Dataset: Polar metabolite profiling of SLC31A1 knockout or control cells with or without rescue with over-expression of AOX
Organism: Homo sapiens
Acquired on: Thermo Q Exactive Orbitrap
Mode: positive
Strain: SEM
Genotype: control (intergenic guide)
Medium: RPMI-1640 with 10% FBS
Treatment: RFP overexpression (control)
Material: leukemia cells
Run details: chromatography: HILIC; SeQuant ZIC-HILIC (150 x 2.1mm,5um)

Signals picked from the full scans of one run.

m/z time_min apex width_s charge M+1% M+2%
385.027 10.45 3.7e4 8 - - -
311.108 10.45 3.4e4 9 - - -
408.112 10.47 1.8e5 49 1 17 -
345.042 10.47 1.7e5 17 - - -
317.047 10.47 1.4e5 27 - - -
489.084 10.47 1.0e5 17 - - -
440.102 10.47 8.3e4 33 - - -
245.027 10.47 5.1e4 6 - - -
545.112 10.47 4.0e4 8 - - -
281.026 10.47 3.9e4 8 - - -
223.075 10.50 2.7e5 14 - - -
370.133 10.52 1.6e5 14 - - -
415.084 10.52 1.1e5 18 - - -
414.123 10.52 1.0e5 107 - - -
363.032 10.52 7.2e4 17 - - -
360.054 10.52 6.6e4 24 - - -
540.157 10.52 6.1e4 24 - - -
421.096 10.52 5.1e4 44 - - -
404.059 10.52 4.6e4 11 - - -
429.061 10.52 4.2e4 9 - - -
468.133 10.52 4.0e4 14 - - -
304.102 10.52 3.8e4 11 - - -
227.055 10.55 2.5e5 17 - - -
289.054 10.55 1.9e5 58 - - -
431.078 10.55 1.7e5 35 - - -
184.049 10.55 1.6e5 17 - - -
388.030 10.55 7.3e4 11 - - -
476.114 10.55 6.7e4 15 - - -
209.077 10.55 6.4e4 35 - - -
598.142 10.55 5.4e4 11 - - -
326.048 10.55 4.7e4 9 - - -
455.121 10.55 3.8e4 29 - - -
262.139 10.55 3.4e4 8 - - -
261.072 10.57 2.6e5 14 - - -
318.092 10.57 2.6e5 14 - - -
319.063 10.57 2.3e5 55 - - -
367.097 10.57 1.8e5 70 - - -
200.056 10.57 1.7e5 12 - - -
259.045 10.57 1.6e5 27 - - -
424.108 10.57 1.3e5 65 - - -
182.045 10.57 1.1e5 20 - - -
196.061 10.57 8.1e4 26 - - -
379.086 10.57 8.0e4 129 - - -
195.077 10.57 7.9e4 77 - - -
517.130 10.57 7.2e4 27 - - -
523.129 10.57 6.8e4 73 - - -
377.070 10.57 6.8e4 99 - - -
392.968 10.57 6.7e4 18 - - -
405.100 10.57 6.5e4 65 - - -
421.108 10.57 5.4e4 55 - - -
453.086 10.57 4.8e4 15 - - -
209.045 10.57 4.7e4 70 - - -
295.085 10.57 4.7e4 50 - - -
323.060 10.57 4.5e4 17 - - -
143.082 10.57 4.2e4 130 - - -
405.064 10.57 3.4e4 9 - - -
312.071 10.57 3.4e4 11 - - -
426.123 10.60 2.2e5 77 1 17 -
274.056 10.60 1.4e5 26 - - -
301.053 10.60 1.3e5 18 - - -
265.055 10.60 1.2e5 14 - - -
271.045 10.60 1.1e5 27 - - -
286.056 10.60 8.1e4 24 - - -
300.092 10.60 8.0e4 41 - - -
139.039 10.60 5.7e4 71 - - -
354.102 10.60 5.6e4 58 - - -
247.045 10.60 5.2e4 11 - - -
384.112 10.60 5.0e4 75 - - -
171.029 10.60 4.8e4 29 - - -
152.071 10.60 4.4e4 125 - - -
320.097 10.60 4.3e4 14 - - -
268.967 10.60 4.1e4 11 - - -
505.118 10.60 4.0e4 20 - - -
538.141 10.60 4.0e4 11 - - -
84.064 10.60 3.9e4 72 - - -
172.061 10.60 3.8e4 15 - - -
434.096 10.60 3.6e4 24 - - -
329.048 10.60 3.3e4 11 - - -
338.071 10.62 2.8e5 24 - - -
261.061 10.62 2.3e5 23 - - -
447.018 10.62 2.1e5 12 - - -
350.071 10.62 2.1e5 55 - - -
305.049 10.62 2.1e5 24 - - -
307.077 10.62 1.8e5 23 - - -
167.034 10.62 1.6e5 18 - - -
279.071 10.62 1.5e5 46 - - -
373.075 10.62 1.2e5 73 - - -
476.033 10.62 1.0e5 9 - - -
357.081 10.62 1.0e5 79 - - -
403.084 10.62 1.0e5 87 - - -
282.082 10.62 9.5e4 20 - - -
185.045 10.62 8.3e4 21 - - -
361.076 10.62 8.0e4 49 - - -
168.011 10.62 7.6e4 21 - - -
287.039 10.62 7.5e4 27 - - -
259.056 10.62 7.1e4 21 - - -
228.050 10.62 5.9e4 15 - - -
446.021 10.62 5.4e4 9 - - -
195.029 10.62 5.0e4 47 - - -
151.039 10.62 4.5e4 11 - - -
